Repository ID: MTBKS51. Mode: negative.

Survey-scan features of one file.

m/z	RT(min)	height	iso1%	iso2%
803.580	16.68	1.3e2	56	-
774.576	16.68	1.1e2	-	-
860.603	16.68	7.8e1	-	-
641.468	16.68	8.9e1	-	-
465.332	16.70	1.8e2	-	-
563.444	16.70	1.5e2	43	-
527.440	16.70	1.2e2	-	-
134.895	16.70	1.1e2	-	-
575.439	16.70	9.9e1	-	-
657.520	16.71	7.5e1	-	-
819.612	16.72	1.4e2	-	-
627.448	16.72	1.1e2	-	-
263.164	16.73	7.4e1	-	-
803.570	16.74	1.4e2	-	-
423.323	16.74	1.0e2	-	-
787.549	16.74	8.5e1	-	-
801.584	16.74	1.1e2	-	-
496.325	16.74	7.8e1	-	-
568.445	16.74	7.4e1	-	-
819.599	16.76	1.3e2	-	-
913.580	16.76	1.2e2	59	-
541.425	16.76	1.1e2	37	-
775.576	16.76	7.2e1	-	-
834.556	16.76	7.1e1	-	-
871.657	16.77	5.3e2	69	-
789.550	16.77	3.2e2	-	-
695.513	16.77	2.0e2	-	-
714.498	16.78	1.7e2	51	-
915.620	16.78	9.9e1	-	-
696.507	16.78	8.1e1	-	-
790.556	16.81	1.7e2	53	-
641.470	16.81	1.0e2	-	-
818.604	16.82	2.6e2	-	-
693.521	16.83	3.5e2	54	-
713.495	16.83	3.3e2	-	-
873.652	16.83	1.5e2	-	-
805.579	16.84	9.4e1	58	-
549.467	16.84	7.7e1	-	-
563.455	16.85	1.0e2	-	-
775.574	16.85	9.0e1	-	-
739.542	16.85	8.0e1	-	-
771.539	16.85	7.9e1	-	-
686.504	16.85	1.4e2	-	-
613.451	16.85	1.1e2	-	-
682.512	16.85	1.1e2	-	-
728.505	16.85	8.9e1	-	-
709.521	16.85	7.8e1	-	-
467.326	16.86	2.1e2	-	-
495.317	16.86	1.9e2	-	-
641.470	16.86	1.4e2	-	-
667.497	16.86	1.3e2	57	-
753.539	16.86	7.3e1	-	-
452.331	16.87	1.3e2	-	-
523.355	16.87	7.5e1	-	-
727.508	16.88	1.4e2	-	-
263.164	16.88	8.3e1	-	-
585.390	16.89	8.7e1	-	-
437.334	16.90	1.5e3	-	-
438.344	16.90	5.9e2	21	-
815.593	16.90	9.0e1	-	-
759.544	16.90	7.8e1	56	-
829.609	16.90	7.6e2	59	89
481.340	16.90	2.4e2	34	-
833.598	16.90	1.4e2	58	-
903.644	16.91	7.3e1	-	-
833.610	16.92	1.6e2	-	-
577.446	16.93	2.0e2	46	-
815.585	16.93	9.0e1	-	-
467.323	16.95	1.4e2	-	-
578.456	16.95	7.5e1	-	-
952.654	16.97	8.5e1	59	-
791.494	16.98	8.2e2	44	-
781.463	16.98	5.4e2	49	54
679.409	16.98	1.2e2	-	-
495.341	17.02	6.9e2	40	11
437.336	17.02	2.0e2	-	-
803.568	17.02	2.0e2	57	-
721.519	17.02	9.5e1	52	62
859.588	17.03	7.3e2	64	29
873.620	17.03	1.3e2	72	-
1064.777	17.03	1.0e2	61	-
887.641	17.03	8.6e1	-	-
761.537	17.03	7.9e1	-	-
466.332	17.04	1.5e3	32	6
818.603	17.04	2.2e2	-	-
641.464	17.04	1.5e2	48	-
951.649	17.04	1.4e2	61	50
801.560	17.04	1.4e2	62	-
697.511	17.05	2.3e3	49	53
681.514	17.05	2.1e2	-	-
100.931	17.05	1.9e2	-	-
641.458	17.05	1.3e2	55	-
160.842	17.05	1.3e2	-	-
162.839	17.05	1.2e2	-	-
901.654	17.05	9.7e1	63	77
115.916	17.06	4.1e2	-	-
844.595	17.06	1.7e2	-	-
862.604	17.06	8.0e1	-	-
759.541	17.06	7.9e1	-	-
739.533	17.06	7.4e1	-	-
479.311	17.06	1.4e3	36	-
901.644	17.06	9.5e1	64	79
627.458	17.07	1.9e2	54	-
915.652	17.07	7.4e1	-	-
805.592	17.09	8.6e1	-	-
819.591	17.10	1.0e2	57	-
1064.782	17.11	9.6e1	-	-
613.450	17.11	9.3e1	-	-
481.325	17.12	1.6e3	37	-
741.520	17.12	8.6e1	-	-
957.663	17.12	8.3e1	68	-
787.535	17.12	4.3e2	60	-
848.622	17.12	1.4e2	-	-
965.649	17.12	9.4e1	86	-
349.236	17.12	9.2e1	-	-
714.499	17.13	1.4e2	-	-
585.385	17.13	9.4e1	-	-
815.593	17.13	7.3e1	-	-
529.445	17.14	2.0e2	-	-
875.612	17.15	9.9e1	55	-
791.577	17.15	7.4e1	-	-
833.607	17.16	1.6e2	-	-
715.515	17.16	8.4e1	-	-
451.348	17.17	1.7e3	35	8
1063.770	17.17	1.4e2	-	-
641.475	17.17	1.0e2	-	-
199.805	17.17	8.6e1	-	-
887.654	17.17	8.5e1	-	-
527.440	17.17	1.4e3	40	15
197.808	17.17	1.6e2	-	-
817.590	17.18	3.1e2	58	-
727.509	17.18	1.7e2	-	-
776.569	17.18	1.3e2	-	-
728.502	17.18	8.6e1	-	-
805.569	17.18	8.2e1	-	-
263.166	17.18	7.9e1	-	-
729.499	17.18	7.6e1	-	-
834.590	17.18	7.1e1	-	-
794.397	17.20	7.8e1	-	-
725.546	17.21	4.3e2	54	-
774.586	17.21	4.1e2	-	-
775.577	17.21	2.8e2	-	-
669.507	17.22	7.8e3	47	-
773.581	17.23	7.0e2	-	-
479.343	17.23	3.8e2	-	-
480.339	17.23	1.3e2	-	-
703.480	17.24	8.3e1	-	-
847.614	17.26	4.3e2	51	19
921.659	17.26	7.1e1	-	-
741.507	17.28	1.4e2	-	-
886.664	17.28	1.0e2	-	-
829.608	17.28	1.0e3	63	-
714.502	17.28	1.4e2	-	-
721.522	17.28	1.1e2	-	-
887.649	17.29	1.2e2	-	-
627.447	17.29	1.0e2	-	-
862.601	17.29	7.6e1	-	-
817.599	17.30	2.5e2	-	-
263.164	17.30	8.4e1	-	-
1064.765	17.30	8.4e1	-	-
776.575	17.30	7.9e1	-	-
819.575	17.30	7.8e1	48	-
741.510	17.31	1.6e2	50	-
349.239	17.31	1.0e2	-	-
717.500	17.31	7.3e1	-	-
846.606	17.32	9.5e2	-	-
885.647	17.32	1.6e2	-	-
921.674	17.32	1.0e2	-	-
728.492	17.32	8.5e1	-	-
686.498	17.33	1.2e2	-	-
902.661	17.33	7.1e1	-	-
795.582	17.34	9.0e1	-	-
845.602	17.34	1.6e3	-	-
697.509	17.36	2.9e3	47	-
775.564	17.36	1.3e2	-	-
729.501	17.36	7.7e1	71	-
919.675	17.37	2.8e2	69	-
672.519	17.37	1.2e2	-	-
467.317	17.38	4.6e2	34	11
860.619	17.38	3.9e2	-	-
642.486	17.38	1.8e2	-	-
479.329	17.38	1.6e2	-	-
643.468	17.38	1.3e2	-	-
682.512	17.38	1.1e2	-	-
755.511	17.38	9.8e1	-	-
887.625	17.38	8.3e1	-	-
844.599	17.38	7.9e1	-	-
753.552	17.38	7.8e1	-	-
641.491	17.39	3.9e2	-	-
714.509	17.39	1.4e2	-	-
667.507	17.39	1.3e2	-	-
759.548	17.39	9.9e1	-	-
915.640	17.39	8.1e1	-	-
903.654	17.39	8.0e1	64	-
707.517	17.39	8.0e1	-	-
889.642	17.39	7.6e1	-	-
965.654	17.39	7.3e1	-	-
719.515	17.39	7.2e1	-	-
901.662	17.39	1.0e2	-	-
917.655	17.39	9.6e1	-	-
